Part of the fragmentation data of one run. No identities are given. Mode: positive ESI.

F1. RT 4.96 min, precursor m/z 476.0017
**large** 56.9654 / 98.9758 / 116.9861 / 202.0209 / 260.0264 / 278.0368
**medium** 88.9373 / 97.9679 / 118.9477 / 185.9897 / 220.0318 / 244.0318 / 252.0034
**small** 84.9603 / 134.9966 / 176.0053 / 194.0156 / 233.9933 / 234.0017 / 276.0034 / 294.0141 / 396.0543

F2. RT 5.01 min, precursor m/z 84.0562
**large** 84.0562
**medium** 56.0501
**small** 67.0297 / 67.0548

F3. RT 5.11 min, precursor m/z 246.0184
**large** 97.0080 / 176.9974 / 195.0080 / 204.9923 / 223.0029
**medium** 78.9976 / 133.0077 / 149.0024 / 158.9869 / 228.0084
**small** 53.0029 / 56.9654 / 60.9871 / 84.9603 / 135.0235 / 151.0182 / 161.0025 / 186.9820 / 246.0191

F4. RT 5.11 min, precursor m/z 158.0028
**large** 78.9976 / 97.0080 / 106.9923 / 125.0027
**small** 54.9476 / 60.9871 / 63.0028 / 70.0658 / 70.9424 / 99.0081 / 111.9686 / 112.0759 / 117.0184 / 129.9789

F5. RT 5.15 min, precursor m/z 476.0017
**large** 56.9655 / 98.9757 / 116.9861 / 185.9896 / 202.0208 / 260.0261 / 278.0367
**medium** 88.9372 / 97.9679 / 118.9476 / 203.9999 / 220.0313 / 244.0314 / 252.0032
**small** 84.9601 / 115.9782 / 134.9966 / 194.0159 / 233.9928 / 234.0018 / 294.0137 / 396.0551

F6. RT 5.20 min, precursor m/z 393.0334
**large** 56.9655 / 174.9913 / 193.0020
**medium** 110.9756 / 128.9860 / 146.9964 / 156.9807 / 275.0071
**small** 256.9965

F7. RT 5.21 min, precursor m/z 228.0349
**large** 86.9932 / 105.0037 / 187.0088 / 205.0193
**medium** 68.9828 / 97.0080 / 117.0036 / 123.0140 / 131.0190 / 159.0138 / 176.9974 / 204.9923 / 223.0029
**small** 55.0185 / 78.9976 / 98.9931 / 113.0085 / 133.0077 / 149.0026 / 163.9403 / 177.0244 / 195.0081

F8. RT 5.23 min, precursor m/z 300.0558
**large** 131.0191 / 259.0298
**medium** 113.0086 / 118.0653 / 149.0295 / 177.0244 / 213.0244 / 241.0192 / 277.0404
**small** 91.0547 / 116.0021 / 120.0446 / 133.0346 / 138.0550 / 150.0549 / 151.0452 / 159.0138 / 162.0548 / 180.0655 / 185.0293 / 215.0402 / 231.0349

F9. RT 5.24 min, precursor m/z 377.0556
**large** 131.0190 / 213.0243 / 259.0297
**medium** 113.0085 / 133.0346 / 149.0295 / 177.0243 / 231.0349 / 241.0193 / 277.0405
**small** 159.0139 / 174.9912 / 185.0295 / 195.0351 / 203.0402 / 215.0399 / 217.9408

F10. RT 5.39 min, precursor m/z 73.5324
**large** 55.0550 / 56.0502 / 56.0583 / 57.0341 / 57.0706 / 71.0299
**medium** 60.6044 / 67.5699

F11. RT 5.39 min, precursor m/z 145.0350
**large** 93.0371 / 97.0080 / 122.0195
**medium** 75.0267 / 78.9976
**small** 60.9871 / 62.9297 / 84.9603 / 99.0037 / 99.0445 / 121.9664

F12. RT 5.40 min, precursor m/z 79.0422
**large** 53.0029 / 56.9655 / 67.5105
**medium** 58.5053 / 63.9984
**small** 53.9981 / 62.2956 / 66.9565 / 67.2950 / 68.6628 / 69.0589 / 71.4874 / 79.0423

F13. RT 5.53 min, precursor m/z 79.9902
**large** 53.0029
**medium** 53.9981 / 67.9899
**small** 52.5360 / 52.9762 / 56.5746 / 76.2256 / 77.8935

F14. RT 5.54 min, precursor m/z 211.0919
**large** 99.0037 / 105.0035 / 128.0194
**medium** 68.9828 / 78.9977 / 86.9932 / 97.0079 / 100.0247 / 126.9983 / 147.0502 / 147.0633 / 165.0739
**small** 56.9654 / 60.9871 / 80.9933 / 81.0704 / 84.9602 / 91.0548 / 110.0088 / 123.0140 / 142.0611 / 146.0298

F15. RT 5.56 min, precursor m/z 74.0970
**large** 74.0970
**medium** 56.0501 / 57.0706
**small** 57.0341

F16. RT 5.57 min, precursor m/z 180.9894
**large** 97.0081 / 111.9686
**medium** 54.9476 / 56.9655 / 70.9424 / 78.9976 / 84.9603 / 98.9758 / 116.9861 / 129.9790 / 139.0346
**small** 57.9354 / 60.0451 / 60.9871 / 99.0037 / 116.0021 / 116.9720 / 117.0399 / 134.9965 / 135.0331 / 139.9633 / 157.9738

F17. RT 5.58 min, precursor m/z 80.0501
**large** 53.0029 / 80.0500
**medium** 53.9981 / 67.9899
**small** 54.0108

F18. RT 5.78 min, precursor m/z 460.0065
**large** 98.9758 / 116.9861
**medium** 56.9654 / 134.9965 / 158.9965 / 262.0418 / 332.9617
**small** 174.9736 / 177.0070 / 228.0364 / 244.0314 / 280.0525 / 314.9510

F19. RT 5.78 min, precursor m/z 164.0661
**large** 122.0194
**medium** 97.0080 / 100.0247
**small** 55.0549 / 60.9871 / 78.9976 / 82.0656 / 91.0547 / 99.0037 / 101.0086 / 118.0351 / 119.0191 / 143.0189 / 146.0600 / 155.0189 / 161.0294

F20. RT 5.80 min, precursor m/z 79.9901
**large** 53.0029
**medium** 53.9982 / 67.9899
**small** 51.4659 / 54.0107 / 56.1797 / 56.8697 / 58.2540 / 62.6876 / 64.9354 / 69.7315 / 71.6482 / 78.0094

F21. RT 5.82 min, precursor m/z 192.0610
**large** 98.9758 / 99.0037 / 100.0247 / 105.0036 / 128.0194
**medium** 68.9827 / 82.0143 / 86.9932 / 97.0080 / 116.9862 / 118.0351 / 122.0194 / 146.0297 / 149.0466 / 150.0142 / 158.9964
**small** 56.9654 / 78.9976 / 110.0090 / 126.9983 / 140.0412 / 177.0070

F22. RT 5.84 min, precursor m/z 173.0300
**large** 99.0037 / 122.0194 / 150.0142
**medium** 56.9655 / 78.9975 / 90.9037 / 97.0080 / 126.1010 / 127.1043 / 132.0037 / 149.9404
**small** 60.9871 / 67.0549 / 72.9378 / 75.0268 / 80.9932 / 93.0371 / 98.9758 / 104.0090 / 116.9862 / 131.9743 / 149.9852

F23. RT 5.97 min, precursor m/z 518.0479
**large** 56.9655 / 98.9758 / 244.0678 / 302.0731 / 320.0836
**medium** 84.9602 / 88.9374 / 116.9862 / 118.9476 / 228.0368 / 262.0781 / 286.0784
**small** 97.9679 / 100.9372 / 102.9528 / 115.9782 / 120.9632 / 198.0802 / 226.0572 / 276.0390 / 294.0498 / 438.1010

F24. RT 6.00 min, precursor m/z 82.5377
**large** 71.0297
**medium** 53.0029 / 62.0244
**small** 55.0549 / 80.0349

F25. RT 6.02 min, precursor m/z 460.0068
**large** 98.9758 / 116.9862
**medium** 56.9655 / 134.9966 / 158.9965 / 262.0421 / 332.9620
**small** 128.9862 / 174.9738 / 177.0072 / 228.0366 / 244.0314 / 253.0053 / 314.9513

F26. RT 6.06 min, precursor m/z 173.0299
**large** 99.0037 / 122.0195 / 150.0142
**medium** 97.0080 / 126.1011 / 127.1043 / 132.0037
**small** 56.9655 / 60.9871 / 67.0548 / 78.9976 / 80.9932 / 81.0704 / 90.9037 / 93.0371 / 98.9758 / 104.0089 / 109.0747 / 110.0781 / 127.0986 / 131.9743 / 149.9402

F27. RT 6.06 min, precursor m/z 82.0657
**large** 53.0029 / 71.0297
**medium** 53.9981 / 62.0245 / 82.0656
**small** 67.9898

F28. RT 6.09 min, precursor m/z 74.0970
**large** 74.0970
**medium** 56.0502 / 57.0706
**small** 53.0029 / 57.0342

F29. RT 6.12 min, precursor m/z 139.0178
**large** 56.9655
**medium** 121.0285
**small** 65.0393 / 95.0689 / 97.9917 / 116.0019

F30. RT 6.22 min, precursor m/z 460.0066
**large** 98.9758 / 116.9862
**medium** 56.9655 / 134.9966 / 158.9966 / 177.0071 / 262.0419 / 332.9620
**small** 174.9736 / 228.0363 / 244.0314 / 253.0051 / 280.0523 / 314.9512

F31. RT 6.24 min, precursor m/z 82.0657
**large** 53.0029 / 71.0297
**medium** 53.9981 / 62.0244 / 82.0657
**small** 55.0549 / 58.9884 / 67.9899

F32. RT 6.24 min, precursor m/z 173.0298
**large** 99.0037 / 122.0195 / 150.0143
**medium** 97.0081 / 132.0037
**small** 60.9872 / 78.9976 / 80.9932 / 81.0705 / 90.9037 / 104.0090 / 131.9743

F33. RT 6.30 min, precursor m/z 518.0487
**large** 56.9655 / 98.9757 / 244.0678 / 302.0732 / 320.0838
**medium** 84.9603 / 88.9373 / 116.9861 / 118.9477 / 262.0786 / 286.0781
**small** 102.9530 / 115.9784 / 120.9635 / 146.0601 / 198.0804 / 226.0574 / 228.0365 / 276.0395 / 276.0496 / 294.0502 / 438.1020

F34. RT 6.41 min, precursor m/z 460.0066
**large** 98.9758 / 116.9862
**medium** 56.9655 / 134.9966 / 158.9965 / 262.0419 / 332.9619
**small** 177.0071 / 228.0365 / 244.0311 / 253.0051 / 314.9517

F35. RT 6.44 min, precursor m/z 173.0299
**large** 99.0037 / 122.0195 / 150.0142
**medium** 78.9976 / 97.0080 / 132.0036
**small** 60.9871 / 80.9932 / 90.9037 / 104.0089 / 131.9742 / 173.0302

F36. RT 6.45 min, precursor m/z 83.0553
**large** 53.0029 / 56.0501
**medium** 65.9952 / 67.0297

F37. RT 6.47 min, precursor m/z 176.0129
**large** 97.0080 / 125.0027
**medium** 78.9976 / 106.9923 / 138.0341 / 158.0029 / 176.0134
**small** 60.9870 / 81.0010 / 120.0238 / 148.0184 / 166.0290

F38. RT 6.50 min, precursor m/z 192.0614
**large** 86.9932 / 100.0247 / 105.0036 / 128.0194
**medium** 68.9827 / 82.0143 / 118.0350 / 146.0298
**small** 64.9278 / 99.0036 / 105.0703 / 110.0088 / 123.0141 / 123.9644 / 133.0648 / 146.0601 / 151.0353 / 169.0347

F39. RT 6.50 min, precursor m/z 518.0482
**large** 56.9655 / 98.9757 / 244.0678 / 302.0731 / 320.0835
**medium** 84.9601 / 88.9373 / 116.9862 / 118.9475 / 228.0363 / 262.0782 / 286.0785
**small** 97.9680 / 102.9529 / 120.9633 / 134.9786 / 134.9965 / 136.9581 / 198.0802 / 226.0572 / 276.0398 / 294.0506

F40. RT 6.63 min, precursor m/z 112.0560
**large** 70.0658 / 80.0350 / 89.0025 / 89.0402
**medium** 98.0078 / 100.0247
**small** 56.0501 / 56.9655 / 58.9615 / 60.0451 / 67.0549 / 70.9424 / 79.9973 / 84.0451 / 84.0814 / 112.0590

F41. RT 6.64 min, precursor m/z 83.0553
**large** 56.0501
**medium** 52.0018 / 53.0029 / 65.0172 / 80.9483

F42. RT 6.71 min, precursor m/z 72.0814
**large** 55.0549 / 72.0814
**medium** 57.0580

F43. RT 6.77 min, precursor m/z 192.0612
**large** 100.0248 / 105.0036 / 128.0194
**medium** 68.9828 / 86.9932 / 110.0090 / 118.0351 / 146.0300
**small** 56.9654 / 82.0143 / 105.0702 / 123.0140 / 123.9645 / 146.0600 / 151.0356 / 169.0345

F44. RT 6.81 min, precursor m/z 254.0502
**large** 119.0192 / 145.0347 / 163.0452 / 231.0350
**medium** 58.9985 / 77.0089 / 84.9603 / 120.0447 / 138.0550
**small** 56.9656 / 71.0498 / 98.9756 / 101.0089 / 117.0399 / 127.0242 / 137.0296 / 143.1217 / 163.0091 / 165.9872 / 168.0503 / 186.0610 / 249.0458

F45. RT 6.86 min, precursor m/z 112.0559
**large** 80.0349 / 89.0025 / 89.0402
**medium** 70.0658 / 98.0077 / 100.0247
**small** 55.0549 / 56.9655 / 58.9615 / 60.0451 / 67.0548 / 79.9973 / 82.0144 / 83.0734 / 84.0450 / 84.0564 / 84.0813 / 91.0438 / 112.0592

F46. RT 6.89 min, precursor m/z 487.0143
**large** 98.9758 / 130.0653
**medium** 56.9655 / 116.9862 / 342.9729
**small** 97.9376 / 103.0547 / 134.9966 / 158.9964 / 177.0070 / 213.0334 / 231.0441 / 289.0493 / 305.0266 / 316.9850 / 332.9620

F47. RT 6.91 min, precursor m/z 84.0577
**large** 84.0562
**medium** 56.0502
**small** 55.0249 / 59.9140 / 67.0297

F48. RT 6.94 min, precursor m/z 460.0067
**large** 98.9758 / 116.9862
**medium** 56.9655 / 134.9966 / 158.9966 / 177.0070 / 262.0419 / 332.9619
**small** 174.9736 / 228.0363 / 244.0314 / 253.0051 / 280.0523 / 314.9512

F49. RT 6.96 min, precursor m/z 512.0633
**large** 130.0653
**medium** 101.0088 / 119.0192
**small** 116.9857 / 134.9961 / 143.0190 / 158.9961 / 161.0295 / 188.0555 / 221.0507 / 282.9965 / 301.0072 / 316.9843

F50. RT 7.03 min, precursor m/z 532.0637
**large** 56.9655 / 258.0834 / 316.0888
**medium** 88.9374 / 98.9758 / 116.9861 / 118.9476 / 242.0521 / 276.0940 / 334.0993
**small** 84.9602 / 97.9679 / 100.9372 / 102.9529 / 130.0652 / 212.0957 / 224.0415 / 240.0728 / 290.0548 / 300.0938 / 308.0657 / 452.1183

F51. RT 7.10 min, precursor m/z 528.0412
**large** 98.9758 / 130.0652
**medium** 56.9655 / 116.9861 / 342.9727
**small** 97.9376 / 134.9965 / 158.9964 / 213.0335 / 231.0440 / 289.0493 / 305.0266 / 332.9619 / 360.9835

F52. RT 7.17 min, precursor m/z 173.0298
**large** 99.0037 / 122.0194 / 150.0142 / 173.0295
**medium** 97.0081 / 132.0037
**small** 60.9871 / 78.9976 / 80.9933 / 104.0090 / 129.0574 / 145.0353 / 156.0684 / 161.0470

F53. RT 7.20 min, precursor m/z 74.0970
**large** 74.0971
**medium** 56.0502 / 57.0706
**small** 57.0342

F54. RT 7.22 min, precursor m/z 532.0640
**large** 56.9655 / 258.0834 / 316.0888
**medium** 84.9603 / 88.9374 / 98.9758 / 116.9862 / 118.9477 / 242.0522 / 276.0940 / 300.0940 / 334.0993
**small** 97.9679 / 102.9529 / 119.9191 / 120.9633 / 134.9789 / 212.0957 / 224.0416 / 240.0729 / 290.0544 / 308.0659

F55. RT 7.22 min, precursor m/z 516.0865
**large** 194.1026 / 196.1183 / 242.1058 / 260.1164 / 274.0904 / 292.0884 / 300.1113 / 318.1219 / 436.1435
**medium** 180.0869 / 216.1443 / 240.1029 / 256.0798 / 274.0779 / 276.1113 / 312.1112 / 316.0886
**small** 131.0191 / 142.0714 / 176.0920 / 178.1077 / 198.1339

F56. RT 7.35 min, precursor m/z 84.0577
**large** 84.0562
**medium** 56.0501
**small** 71.0881

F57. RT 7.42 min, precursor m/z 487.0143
**large** 98.9758 / 130.0654
**medium** 56.9655 / 116.9862 / 342.9729
**small** 97.9377 / 103.0546 / 134.9966 / 158.9964 / 231.0440 / 289.0495 / 305.0267 / 332.9616

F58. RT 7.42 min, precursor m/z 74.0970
**large** 74.0971
**medium** 56.0502 / 57.0706
**small** 57.0342

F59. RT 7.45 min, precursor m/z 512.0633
**large** 130.0653
**medium** 119.0191 / 143.0190
**small** 101.0088 / 116.9858 / 134.9962 / 155.0190 / 158.9961 / 161.0295 / 221.0501 / 230.0663 / 301.0071 / 316.9846

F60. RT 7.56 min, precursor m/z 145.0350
**large** 97.0081 / 122.0195
**medium** 60.9871 / 62.9297 / 78.9976 / 93.0371 / 117.0576 / 121.9664
**small** 75.0267 / 90.0469 / 99.0038 / 145.0352

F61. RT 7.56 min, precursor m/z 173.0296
**large** 99.0037 / 122.0194 / 129.0574 / 150.0142 / 173.0294
**medium** 97.0081 / 132.0037
**small** 60.9871 / 78.9976 / 80.9932 / 81.0703 / 102.0467 / 104.0090 / 121.0108 / 128.0496 / 130.0653 / 133.0523 / 146.0185 / 146.0600 / 155.0604 / 156.0681 / 161.0472

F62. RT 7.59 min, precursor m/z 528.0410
**large** 98.9758 / 130.0653
**medium** 56.9655 / 116.9862 / 342.9728
**small** 97.9377 / 103.0546 / 134.9966 / 158.9965 / 213.0335 / 231.0441 / 289.0493 / 305.0265 / 332.9620

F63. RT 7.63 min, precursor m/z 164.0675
**large** 100.0248 / 105.0372 / 118.0351
**medium** 62.9906 / 71.9909 / 77.0062
**small** 76.0222 / 82.0143 / 123.0405 / 136.0454 / 141.0509

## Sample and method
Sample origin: Arabidopsis thaliana
Instrument: Q Exactive
Preparation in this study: Frozen leaves extracted with methanol-water (1:1); C18 reverse-phase UPLC on Thermo Q Exactive, positive ESI, data-dependent MS/MS.
Genotype: sulfotransferase 2a mutant
Extract: methanol-water (1:1)
Time: 1 h after wounding
Setting: ambient light
Material: leaves
Method: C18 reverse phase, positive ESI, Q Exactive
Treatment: wounding
Title: Athaliana WT mutant 0-6h positive mode
Accession: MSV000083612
